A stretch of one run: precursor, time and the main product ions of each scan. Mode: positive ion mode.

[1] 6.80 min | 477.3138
mz <- c(477.3138, 475.3055, 475.8030, 474.8037, 423.3694, 341.2926, 156.0790, 435.3557, 157.0981, 121.0925, 377.2053, 136.0901, 421.3431, 186.2018, 359.1851, 297.1543, 399.3106, 185.1252, 107.0717, 115.1134, 457.3690, 475.5117)
abundance <- c(100, 36, 16, 4, 4, 4, 4, 4, 4, 3, 3, 3, 3, 3, 3, 3, 3, 3, 3, 3, 3, 3)

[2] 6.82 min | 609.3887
mz <- c(531.3893, 607.3901, 607.4230, 606.3976, 532.3865, 509.2904, 177.1077, 243.2274, 606.3128, 487.3570, 409.2804, 403.2643, 360.1942, 217.1370, 553.4498, 580.8665, 101.0599, 510.8545, 229.2192, 273.2520, 351.2613, 380.3081)
abundance <- c(100, 17, 16, 16, 14, 14, 13, 12, 11, 11, 11, 10, 10, 10, 10, 10, 9, 9, 9, 9, 9, 9)

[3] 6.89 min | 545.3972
mz <- c(545.4005, 329.2067, 330.2113, 543.4033, 123.0409, 543.3476, 542.2004, 487.3540, 285.1840, 129.1118, 249.1689, 173.1154, 150.0994, 427.2549, 440.1041, 359.2486, 542.9940, 543.2620, 194.9716, 508.2520, 443.2671, 383.7892)
abundance <- c(100, 4, 3, 3, 3, 3, 2, 2, 2, 2, 2, 2, 2, 2, 2, 2, 2, 2, 2, 2, 2, 2)

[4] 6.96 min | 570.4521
mz <- c(133.0839, 101.0989, 553.4408, 215.1920, 235.1617, 372.2366, 371.2257, 103.0745, 249.1806, 568.3815, 177.1133, 97.1213, 276.1099, 109.0977, 131.1117, 89.0590, 567.3076, 260.1636, 401.1269, 101.0597, 553.3623, 535.1631)
abundance <- c(100, 59, 53, 51, 50, 47, 46, 46, 41, 40, 37, 36, 36, 36, 35, 35, 35, 34, 34, 33, 33, 33)

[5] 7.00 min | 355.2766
mz <- c(331.3067, 353.3223, 336.3041, 353.2739, 314.2972, 97.0407, 238.0896, 260.2336, 96.0826, 332.3077, 101.0460, 161.1275, 311.1518, 210.9873, 295.2906, 321.1709, 290.2912, 337.2756, 348.6931, 231.1947, 353.3808, 310.2957)
abundance <- c(100, 89, 65, 52, 49, 41, 40, 40, 39, 39, 33, 33, 31, 29, 29, 28, 27, 27, 27, 27, 27, 25)

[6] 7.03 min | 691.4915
mz <- c(691.4941, 347.2526, 345.2372, 133.0867, 237.0783, 368.2482, 689.4528, 515.3834, 89.0603, 689.3807, 367.2424, 418.2324, 437.2288, 292.2665, 531.3116, 275.0370, 515.3125, 168.1577, 276.9894, 495.2564, 265.1599, 347.1956)
abundance <- c(100, 5, 4, 3, 3, 3, 2, 2, 2, 2, 2, 2, 2, 2, 1, 1, 1, 1, 1, 1, 1, 1)

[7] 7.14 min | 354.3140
mz <- c(331.3004, 332.3006, 352.3604, 338.3861, 313.2859, 352.3115, 299.2182, 285.2708, 97.0479, 335.2741, 311.2749, 247.1860, 272.8329, 352.2015, 82.9447, 183.9780, 99.0622, 245.2273, 254.2422, 148.0861, 173.1278, 228.1153)
abundance <- c(100, 51, 22, 19, 17, 17, 16, 15, 14, 13, 13, 13, 13, 13, 12, 12, 12, 12, 12, 11, 11, 11)

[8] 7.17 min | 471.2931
mz <- c(391.3425, 468.4453, 195.1240, 392.3475, 89.0576, 147.1065, 143.1073, 469.4413, 368.3523, 469.2748, 177.1105, 370.3719, 429.7930, 471.2906, 283.2070, 131.0710, 132.9367, 196.1250, 468.5440, 101.0967, 469.3443, 135.1042)
abundance <- c(100, 34, 33, 25, 24, 24, 23, 20, 20, 18, 18, 17, 15, 14, 13, 13, 13, 12, 12, 12, 11, 11)

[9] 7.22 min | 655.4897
mz <- c(459.2802, 460.2824, 133.0865, 310.3076, 415.2541, 177.1148, 371.2296, 239.1478, 461.2916, 636.5008, 146.1221, 87.0770, 637.3906, 131.1042, 157.0956, 327.1975, 375.1910, 173.1153, 221.1409, 259.2201, 378.2369, 445.2349)
abundance <- c(100, 22, 12, 8, 6, 6, 5, 5, 5, 5, 4, 4, 4, 4, 4, 4, 4, 3, 3, 3, 3, 3)

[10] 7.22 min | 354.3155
mz <- c(354.3186, 331.3039, 77.0021, 118.0766, 313.3020, 121.0874, 352.2821, 313.1430, 122.9253, 199.0290, 97.1033, 131.0835, 267.1527, 240.0513, 333.2989, 217.0362, 238.2259, 186.9799, 310.3076, 97.0470, 236.0534, 237.0504)
abundance <- c(100, 38, 14, 9, 9, 9, 7, 7, 7, 7, 7, 7, 6, 6, 6, 6, 6, 6, 5, 5, 5, 5)

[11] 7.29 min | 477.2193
mz <- c(283.1735, 279.0655, 177.1122, 389.1700, 133.0861, 284.1789, 439.3573, 121.1026, 163.1457, 475.3236, 399.3199, 89.0664, 243.2336, 139.0744, 467.8560, 130.0832, 147.1196, 237.1843, 87.0417, 171.0069, 463.2851, 201.0211)
abundance <- c(100, 42, 21, 18, 17, 17, 13, 13, 11, 10, 10, 9, 9, 9, 9, 8, 8, 8, 8, 8, 8, 7)

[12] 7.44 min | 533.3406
mz <- c(533.3466, 228.1183, 531.2674, 325.2756, 177.1097, 101.0639, 491.3231, 119.0862, 265.2532, 497.4326, 115.0766, 531.3316, 375.3120, 530.2985, 531.5336, 383.2633, 181.0017, 313.2117, 405.2680, 321.2239, 177.0506, 133.0848)
abundance <- c(100, 14, 9, 8, 7, 6, 5, 5, 5, 5, 4, 4, 4, 4, 4, 4, 4, 4, 4, 4, 4, 3)

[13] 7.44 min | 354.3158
mz <- c(354.3162, 331.3059, 313.2928, 332.3049, 147.0866, 352.2119, 125.1316, 101.0307, 333.3118, 183.1048, 114.0872, 295.3035, 294.0810, 335.2836, 189.9534, 352.3395, 95.0851, 179.1107, 309.9723, 352.2527, 270.0619, 301.3722)
abundance <- c(100, 62, 36, 31, 15, 14, 12, 12, 11, 11, 10, 9, 8, 8, 7, 7, 7, 6, 6, 6, 6, 5)

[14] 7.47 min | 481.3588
mz <- c(481.3650, 479.3494, 259.2372, 422.2176, 177.1633, 359.1509, 153.0790, 169.1972, 462.4264, 269.0975, 174.9574, 446.2317, 362.1828, 217.1702, 226.0995, 400.1808, 341.2536, 418.2172, 359.1277, 443.2154, 328.2035, 185.1858)
abundance <- c(100, 53, 5, 4, 4, 4, 4, 4, 3, 3, 3, 3, 3, 3, 3, 3, 3, 3, 3, 3, 3, 3)

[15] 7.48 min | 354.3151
mz <- c(331.3031, 354.3184, 332.3040, 313.2960, 181.1238, 187.1463, 309.1820, 228.1235, 309.1440, 245.2241, 350.3156, 99.0658, 131.0801, 185.1354, 295.1701, 336.3050, 251.2756, 141.1622, 75.0249, 259.2018, 309.2480, 270.0310)
abundance <- c(100, 98, 19, 16, 9, 9, 9, 8, 8, 8, 7, 7, 7, 7, 7, 7, 7, 6, 6, 5, 5, 5)

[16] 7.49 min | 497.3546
mz <- c(497.3591, 381.2752, 494.5659, 495.5667, 495.3477, 423.2803, 439.3204, 382.2784, 455.3434, 285.1666, 437.3543, 495.8197, 363.2669, 185.1976, 177.1053, 373.2277, 205.1267, 279.2032, 445.2759, 161.1161, 440.3401, 163.1462)
abundance <- c(100, 69, 61, 23, 19, 16, 16, 11, 10, 9, 9, 8, 7, 7, 6, 6, 6, 6, 6, 6, 6, 6)

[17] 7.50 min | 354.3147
mz <- c(331.3023, 313.2884, 147.0910, 333.3251, 148.0876, 118.0303, 99.0950, 297.3039, 257.2444, 304.2701, 297.8570, 113.0285, 129.0758, 99.0625, 334.1468, 237.1537, 289.2523, 352.2995, 157.1021, 310.2993, 314.2850, 339.2292)
abundance <- c(100, 27, 13, 12, 10, 10, 9, 8, 8, 8, 8, 7, 7, 6, 6, 6, 6, 6, 6, 6, 6, 6)

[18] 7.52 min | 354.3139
mz <- c(354.3169, 331.3005, 332.2982, 313.2940, 189.1210, 113.0822, 261.2235, 337.3029, 342.6742, 333.3072, 335.3790, 127.0800, 331.2630, 335.2359, 177.1213, 336.3077, 117.0732, 138.8961, 352.3584, 99.0616, 298.2385, 147.0802)
abundance <- c(100, 64, 17, 17, 6, 5, 5, 5, 5, 5, 4, 4, 4, 4, 4, 4, 4, 4, 4, 4, 4, 3)

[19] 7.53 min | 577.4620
mz <- c(145.1229, 177.1685, 529.6630, 575.3864, 573.9478, 409.2146, 568.9227, 215.1463, 575.7307, 377.1848, 421.3208, 553.0170, 237.1855, 125.1325, 235.9233, 451.2523, 505.4136, 126.1544, 447.2573, 375.2760, 525.8051, 532.3405)
abundance <- c(100, 19, 16, 15, 15, 14, 13, 13, 11, 10, 10, 10, 10, 10, 10, 9, 9, 9, 9, 8, 8, 8)

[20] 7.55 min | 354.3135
mz <- c(354.3146, 331.3055, 313.2924, 332.3068, 127.0902, 97.1029, 113.0788, 117.0707, 100.0589, 265.1045, 131.0882, 295.2831, 95.0824, 75.0368, 145.1019, 349.3131, 333.3040, 214.0037, 314.2993, 93.0377, 294.2706, 311.2744)
abundance <- c(100, 79, 28, 14, 14, 13, 12, 12, 11, 11, 10, 10, 10, 10, 9, 9, 8, 8, 8, 8, 8, 7)

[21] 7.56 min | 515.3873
mz <- c(515.3885, 513.3498, 455.3156, 117.0871, 284.8516, 159.1208, 177.0939, 228.1154, 253.9749, 475.3112, 311.2030, 371.2525, 513.3093, 322.0120, 355.2613, 228.1475, 473.2390, 289.1653, 175.1262, 405.2433, 324.3355, 191.1290)
abundance <- c(100, 21, 6, 6, 6, 5, 4, 4, 4, 4, 4, 4, 4, 4, 4, 4, 4, 4, 4, 4, 4, 4)

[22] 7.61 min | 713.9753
mz <- c(712.4652, 711.4668, 672.4265, 689.3996, 229.2177, 221.1360, 713.9678, 683.9614, 672.9324, 121.1066, 117.0923, 472.3103, 706.9963, 299.9447, 89.0638, 167.0933, 209.1383, 389.2829, 145.1174, 555.8215, 133.0859, 151.0651)
abundance <- c(100, 97, 66, 43, 39, 38, 37, 35, 31, 28, 27, 26, 26, 25, 25, 25, 25, 25, 24, 24, 24, 24)

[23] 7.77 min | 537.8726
mz <- c(535.4001, 133.0813, 507.3541, 223.0640, 177.1181, 529.3729, 477.2962, 90.0609, 243.1620, 313.3013, 87.0806, 269.2873, 89.0608, 320.2380, 377.2154, 501.3671, 144.0793, 99.0813, 478.9866, 280.2688, 281.1751, 106.0503)
abundance <- c(100, 84, 81, 78, 71, 70, 69, 67, 66, 66, 56, 56, 52, 52, 52, 52, 51, 51, 49, 49, 49, 47)

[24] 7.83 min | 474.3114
mz <- c(474.3149, 177.1144, 162.1256, 471.2797, 201.1114, 335.2771, 409.2755, 447.2888, 175.1565, 350.1111, 291.2289, 231.1717, 385.2938, 425.8326, 378.7069, 196.0910, 333.1986, 145.1060, 419.2921, 295.8705, 185.1888, 268.2131)
abundance <- c(100, 27, 22, 21, 19, 18, 18, 18, 17, 17, 16, 16, 16, 16, 15, 14, 14, 14, 14, 14, 13, 13)

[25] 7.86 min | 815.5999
mz <- c(815.6045, 133.0852, 737.5022, 529.3332, 771.5896, 97.1036, 195.1276, 377.3465, 314.3187, 351.1972, 735.5117, 311.2047, 164.9261, 265.1600, 813.4503, 365.2393, 226.2583, 446.4828, 161.1176, 807.0372, 177.1025, 485.3758)
abundance <- c(100, 78, 21, 19, 18, 17, 17, 16, 16, 15, 15, 15, 14, 14, 13, 13, 13, 13, 13, 13, 12, 12)

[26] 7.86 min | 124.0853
mz <- c(124.0849, 108.0609)
abundance <- c(100, 9)

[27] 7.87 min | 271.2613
mz <- c(271.2627, 95.0837, 268.7352, 235.2464, 197.1859, 129.9742, 143.1732, 209.1752, 171.1465, 171.9678, 159.9869, 81.0702, 168.9882, 231.1341, 117.0879)
abundance <- c(100, 9, 9, 8, 7, 7, 7, 7, 7, 7, 6, 6, 6, 5, 3)

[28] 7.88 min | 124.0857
mz <- c(124.0867, 124.0325, 123.0902, 123.0488)
abundance <- c(100, 13, 10, 6)

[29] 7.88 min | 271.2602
mz <- c(105.9901, 97.0671, 117.0902, 142.0258, 112.9683, 111.1182, 101.0597, 121.0948, 193.9925)
abundance <- c(100, 94, 80, 79, 78, 75, 74, 70, 61)

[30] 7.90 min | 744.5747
mz <- c(744.5840, 133.0862, 177.1123, 728.5818, 727.5763, 313.3115, 173.1011, 714.4659, 647.4610, 119.1423, 99.0809, 309.1915, 559.3898, 153.1640, 231.1537, 221.1427, 381.2961, 740.9658, 357.3394, 742.9714, 147.0991, 162.1176)
abundance <- c(100, 21, 6, 4, 4, 3, 3, 3, 3, 3, 3, 2, 2, 2, 2, 2, 2, 2, 2, 2, 2, 2)

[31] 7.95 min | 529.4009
mz <- c(529.4066, 527.3980, 101.0714, 511.4076, 262.2213, 277.0750, 322.9536, 527.4385, 481.2592, 269.1795, 299.0909, 261.2231, 374.2241, 488.3338, 206.9991, 287.2191, 237.9358, 243.1600, 392.0083, 371.2486, 135.0786, 416.8908)
abundance <- c(100, 12, 6, 6, 5, 4, 4, 4, 3, 3, 3, 3, 3, 3, 3, 3, 3, 3, 3, 3, 3, 3)

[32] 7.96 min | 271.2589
mz <- c(271.2613, 151.1513, 145.1214, 251.2451, 197.1556, 121.0881, 109.1015, 176.0818, 182.9356, 196.9811)
abundance <- c(100, 18, 16, 16, 15, 15, 13, 12, 11, 11)

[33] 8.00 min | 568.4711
mz <- c(568.4734, 551.4501, 552.4522, 566.6195, 133.0850, 566.7300, 565.6606, 565.6335, 177.1054, 397.2870, 315.2526, 206.1389, 221.1469, 225.2650, 283.1642, 102.0646, 101.0657, 299.1871, 259.8647, 551.5743, 141.1682, 251.1934)
abundance <- c(100, 81, 24, 22, 21, 10, 10, 9, 9, 7, 7, 7, 7, 7, 6, 6, 6, 6, 6, 6, 6, 6)

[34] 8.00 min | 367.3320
mz <- c(367.3311, 159.1243, 365.2571, 93.0775, 197.0252, 228.1245, 123.0519, 245.0101, 173.1320, 184.2073, 152.1605, 213.1631, 224.1111, 219.2076, 265.9314, 365.1292, 219.0660, 258.8590, 275.2671, 364.4339, 365.3231, 252.0658)
abundance <- c(100, 52, 44, 40, 40, 37, 37, 37, 34, 34, 33, 33, 31, 30, 28, 28, 24, 24, 23, 14, 9, 6)

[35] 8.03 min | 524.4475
mz <- c(522.5975, 524.4485, 299.3450, 117.0902, 270.3136, 283.1750, 508.4315, 75.0439, 507.4547, 163.1339, 422.1121, 157.1277, 441.3651, 133.0857, 522.3912, 409.1847, 507.4155, 464.1974, 509.4309, 235.2452, 233.1732, 521.3336)
abundance <- c(100, 22, 9, 9, 9, 9, 8, 7, 7, 7, 7, 6, 6, 6, 6, 6, 6, 6, 6, 6, 5, 5)

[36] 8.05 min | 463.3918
mz <- c(133.0890, 85.1063, 378.2070, 181.0475, 239.1002, 127.1480, 270.2199, 423.8404, 163.1492, 398.2461, 119.0880, 173.1296, 242.1997, 441.1741, 240.1584, 422.9197, 196.0628, 307.1916, 390.8926, 149.0252, 222.1544, 243.2149)
abundance <- c(100, 99, 73, 67, 67, 66, 61, 61, 59, 59, 57, 54, 51, 49, 48, 48, 46, 44, 44, 41, 40, 40)

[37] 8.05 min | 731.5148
mz <- c(730.0005, 729.4966, 728.5121, 529.3482, 728.9754, 728.5756, 203.1665, 163.0954, 157.1198, 388.0634, 133.0874, 331.7215, 400.4109, 354.8903, 447.2847, 613.4023, 289.0815, 446.1973, 481.3727, 659.4622, 384.3050, 544.6814)
abundance <- c(100, 97, 86, 59, 51, 50, 49, 49, 45, 42, 41, 41, 37, 36, 32, 31, 27, 27, 26, 26, 24, 24)

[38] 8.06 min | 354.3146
mz <- c(354.3195, 331.3006, 332.3117, 99.0614, 128.0941, 313.2987, 333.3131, 285.2619, 97.0485, 145.1010, 95.0146, 295.2975, 336.3052, 148.1227, 314.2942, 100.0639, 141.0912, 167.0125, 295.2388, 283.2464, 153.1069, 308.8932)
abundance <- c(100, 80, 21, 10, 8, 8, 8, 8, 7, 7, 7, 7, 7, 7, 6, 6, 6, 6, 6, 5, 5, 5)

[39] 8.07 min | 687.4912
mz <- c(228.1182, 685.9659, 685.4611, 283.1744, 345.2477, 214.1876, 127.1479, 685.3929, 249.1700, 368.2722, 482.3545, 685.5374, 233.1770, 308.0735, 616.3959, 659.4849, 229.2112, 668.1888, 485.3320, 667.6542, 304.1824, 353.0063)
abundance <- c(100, 89, 69, 48, 44, 41, 40, 39, 38, 37, 37, 37, 34, 33, 33, 33, 30, 30, 29, 29, 28, 28)

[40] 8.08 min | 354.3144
mz <- c(354.3176, 331.3018, 332.3060, 313.2893, 295.2879, 349.3232, 131.0841, 314.2959, 99.0646, 127.0901, 97.0465, 98.9831, 117.0734, 150.1010, 115.0346, 85.0481, 251.2768, 115.0581, 118.0320, 333.2992, 147.0771, 312.8826)
abundance <- c(100, 61, 20, 13, 6, 6, 6, 5, 5, 4, 4, 4, 3, 3, 3, 3, 3, 3, 3, 3, 3, 3)

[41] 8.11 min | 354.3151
mz <- c(354.3189, 331.3014, 313.2939, 332.3038, 333.3035, 131.0897, 117.0723, 103.0563, 311.2983, 96.0895, 314.3022, 85.0476, 336.3130, 75.0306, 97.0982, 295.2866, 79.0465, 228.1269, 315.2844, 121.0671, 214.1655, 95.0169)
abundance <- c(100, 67, 26, 22, 9, 5, 4, 4, 4, 3, 3, 3, 3, 3, 3, 3, 3, 3, 3, 3, 3, 3)

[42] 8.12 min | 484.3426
mz <- c(173.1547, 115.1117, 481.3688, 347.2782, 175.1328, 482.3637, 291.1985, 429.2744, 117.0868, 387.2820, 135.1062, 127.1092, 369.2563, 371.2440, 437.3819, 481.8275, 427.3114, 348.2902, 116.1166, 437.3553, 233.1782, 175.1563)
abundance <- c(100, 75, 60, 54, 41, 34, 31, 31, 29, 29, 28, 28, 27, 26, 26, 25, 24, 24, 22, 22, 22, 21)

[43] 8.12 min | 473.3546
mz <- c(175.1348, 115.1141, 117.0907, 173.1537, 233.1759, 115.0727, 306.0939, 101.0928, 248.2003, 240.2336, 133.0727, 371.7367, 176.1025, 197.1884, 229.1603, 411.7360, 97.0995, 174.1550, 429.6839, 100.0813, 287.1510, 243.1528)
abundance <- c(100, 68, 48, 48, 40, 26, 20, 20, 19, 17, 17, 16, 16, 15, 15, 15, 15, 15, 14, 14, 13, 13)

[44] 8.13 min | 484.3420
mz <- c(115.1107, 173.1574, 482.3599, 85.0988, 347.2842, 482.3889, 101.0989, 185.1318, 175.1342, 283.1711, 423.0277, 215.1463, 115.0587, 289.2363, 193.1394, 481.3680, 231.1990, 359.8708, 228.1187, 301.2130, 398.7527, 149.1284)
abundance <- c(100, 29, 18, 16, 16, 15, 14, 14, 13, 13, 12, 12, 12, 12, 12, 11, 11, 11, 11, 10, 10, 10)

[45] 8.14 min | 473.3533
mz <- c(117.0900, 175.1327, 173.1559, 118.0944, 145.0999, 257.2554, 471.3476, 89.0622, 233.1773, 407.2928, 314.2162, 153.1624, 415.3905, 225.8809, 261.2026, 393.2384, 224.1224, 177.1157, 242.8266, 429.2566, 115.0749, 415.2857)
abundance <- c(100, 62, 31, 25, 23, 22, 21, 21, 21, 19, 18, 16, 16, 15, 14, 14, 14, 14, 12, 12, 12, 11)

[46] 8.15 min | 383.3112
mz <- c(383.3166, 381.2466, 285.3430, 359.3219, 272.2537, 323.1421, 360.7162)
abundance <- c(100, 23, 22, 11, 10, 9, 4)

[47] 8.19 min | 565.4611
mz <- c(199.1997, 141.1652, 563.4003, 157.1233, 101.0954, 503.3175, 215.1612, 206.1395, 525.1949, 482.1562, 485.9220, 251.1812, 143.1042, 327.3377, 362.1334, 528.3564, 228.1159, 175.1098, 230.2205, 319.2669, 259.1632, 250.0193)
abundance <- c(100, 87, 79, 68, 65, 61, 59, 57, 54, 49, 49, 47, 46, 46, 46, 45, 44, 43, 43, 42, 41, 40)

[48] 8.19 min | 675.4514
mz <- c(177.1138, 675.4579, 85.1001, 133.0863, 358.2720, 672.9189, 221.1203, 673.5123, 175.0524, 233.1745, 291.2103, 320.1871, 175.1358, 263.1437, 117.1035, 673.4482, 104.0720, 345.1639, 171.1410, 371.1685, 197.2245, 233.1563)
abundance <- c(100, 87, 71, 70, 66, 66, 62, 61, 56, 50, 46, 44, 42, 41, 40, 40, 40, 39, 38, 38, 37, 37)

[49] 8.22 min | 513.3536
mz <- c(513.3555, 123.0437, 397.2737, 319.2674, 511.3976, 226.0999, 103.0754, 165.0840, 472.2357, 511.3355, 511.4457, 279.9276, 398.2770, 437.8587, 511.1997, 455.3426, 186.9460, 257.9232, 466.2259, 271.2669, 297.2178, 351.1929)
abundance <- c(100, 77, 49, 35, 33, 33, 32, 30, 30, 30, 29, 28, 28, 28, 27, 26, 26, 26, 26, 24, 24, 24)

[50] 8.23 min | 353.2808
mz <- c(331.3051, 353.2838, 313.2930, 314.3130, 170.1039, 113.0730, 171.1237, 329.1091, 117.0774, 351.2568, 135.0808, 351.1780, 332.3010, 349.3089, 330.8281, 101.0426, 225.1225, 254.8724, 323.9013, 99.0597, 310.3474, 161.0979)
abundance <- c(100, 65, 17, 13, 12, 9, 8, 8, 8, 8, 8, 7, 7, 7, 7, 7, 6, 6, 6, 6, 5, 5)

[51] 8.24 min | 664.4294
mz <- c(664.4342, 662.4509, 661.4672, 661.9932, 578.8142, 89.0728, 167.1806, 377.2091, 206.1548, 268.1621, 375.1956, 479.2858, 309.2893, 567.3198, 621.4056, 391.2962, 85.1016, 611.3157, 631.4377, 468.9896, 177.1132, 553.8425)
abundance <- c(100, 20, 10, 9, 9, 9, 8, 8, 8, 8, 8, 8, 8, 8, 8, 8, 8, 7, 7, 7, 7, 7)

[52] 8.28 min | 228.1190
mz <- c(149.9669, 187.0530, 201.9628)
abundance <- c(100, 76, 62)

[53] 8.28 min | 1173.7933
mz <- c(1173.7988, 1171.8203, 1169.8575, 239.1565, 926.6603, 568.9961, 554.6662, 999.9126, 834.0941, 995.8257, 1149.2849, 849.6899, 919.8057, 117.0874, 647.3453, 756.2060, 848.3552, 392.1902, 576.8525, 1033.6760, 858.6111, 1043.5764)
abundance <- c(100, 29, 21, 19, 17, 12, 11, 11, 10, 10, 9, 9, 9, 8, 8, 8, 7, 7, 7, 7, 7, 6)

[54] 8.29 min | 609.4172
mz <- c(606.3933, 576.3837, 576.8757, 371.0930, 577.3820, 553.8690, 581.5844, 212.0894, 331.2004, 314.7478, 606.9139, 380.8171, 258.1464, 607.4644, 191.1211, 606.3530, 607.0471, 324.2860, 334.9891, 545.5109, 135.1045, 189.1579)
abundance <- c(100, 98, 77, 64, 48, 41, 40, 39, 37, 35, 34, 33, 30, 30, 29, 29, 29, 29, 28, 27, 27, 27)

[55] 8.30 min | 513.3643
mz <- c(115.1133, 173.1526, 81.0301, 117.0934, 175.1286, 510.3519, 177.1131, 347.2773, 243.1746, 485.3465, 221.1322, 367.2713, 233.1440, 387.2370, 115.0713, 176.1534, 497.3794, 372.2518, 179.1182, 424.3187, 289.2440, 332.2456)
abundance <- c(100, 67, 64, 42, 29, 25, 24, 23, 22, 21, 20, 20, 19, 19, 18, 18, 18, 17, 17, 17, 17, 16)

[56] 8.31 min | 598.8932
mz <- c(598.8970, 131.0649, 437.2319, 177.1135, 125.1277, 265.1621, 320.2289, 597.0889, 268.1893, 223.1553, 367.2794, 131.1028, 579.4520, 589.8382, 341.1985, 431.0117, 587.4155, 338.1793, 595.8835, 589.4142, 103.0758, 126.0642)
abundance <- c(100, 72, 58, 56, 51, 50, 48, 48, 47, 46, 44, 44, 43, 37, 34, 34, 34, 33, 33, 33, 32, 32)

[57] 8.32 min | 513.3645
mz <- c(173.1544, 115.1126, 214.1560, 177.1111, 81.0299, 117.0929, 185.1318, 89.0595, 347.2760, 101.0967, 133.0883, 503.3591, 485.3426, 430.2848, 155.0998, 231.2010, 265.1646, 222.1497, 232.2098, 369.2605, 304.9747, 215.1743)
abundance <- c(100, 76, 69, 66, 51, 47, 45, 41, 40, 38, 35, 25, 24, 23, 23, 22, 21, 20, 19, 19, 18, 16)

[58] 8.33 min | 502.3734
mz <- c(117.0917, 175.1321, 115.1108, 173.1518, 233.1757, 115.0760, 90.0631, 116.1182, 291.2150, 499.4006, 175.1545, 217.1890, 176.1322, 484.3457, 101.0750, 133.0830, 174.1396, 292.2324, 234.1713, 338.8607, 341.7779, 455.7136)
abundance <- c(100, 97, 53, 50, 27, 26, 20, 20, 16, 15, 14, 10, 9, 9, 8, 8, 8, 8, 8, 7, 7, 7)

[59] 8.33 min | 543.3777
mz <- c(540.3423, 81.0709, 455.3274, 505.3347, 188.1014, 228.1075, 291.2833, 380.7797, 344.1927, 177.0999, 469.3863, 514.2871, 530.3477, 338.7838, 177.0080, 204.9863, 171.1186, 371.3182, 463.0872, 347.7831, 497.7285, 115.1099)
abundance <- c(100, 82, 70, 69, 69, 67, 66, 66, 59, 57, 55, 54, 54, 51, 51, 51, 50, 49, 49, 46, 46, 44)

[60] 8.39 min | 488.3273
mz <- c(228.1236, 297.3087, 99.1160, 351.1941, 477.3434, 293.1970, 418.1988, 485.8575, 455.3662, 193.0855, 347.1903, 89.0564, 333.1815, 440.2502, 133.0843, 380.2777, 486.1045, 430.2770, 379.1708, 341.3388, 137.1373, 459.2822)
abundance <- c(100, 74, 63, 60, 56, 54, 48, 48, 45, 43, 43, 42, 42, 42, 41, 40, 39, 37, 36, 34, 32, 32)

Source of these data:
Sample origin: Homo sapiens
MS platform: maXis
Preparation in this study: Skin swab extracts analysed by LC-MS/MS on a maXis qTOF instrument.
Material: skin swab extract
Study: skin swabs
Tags: skin swabs, lesions
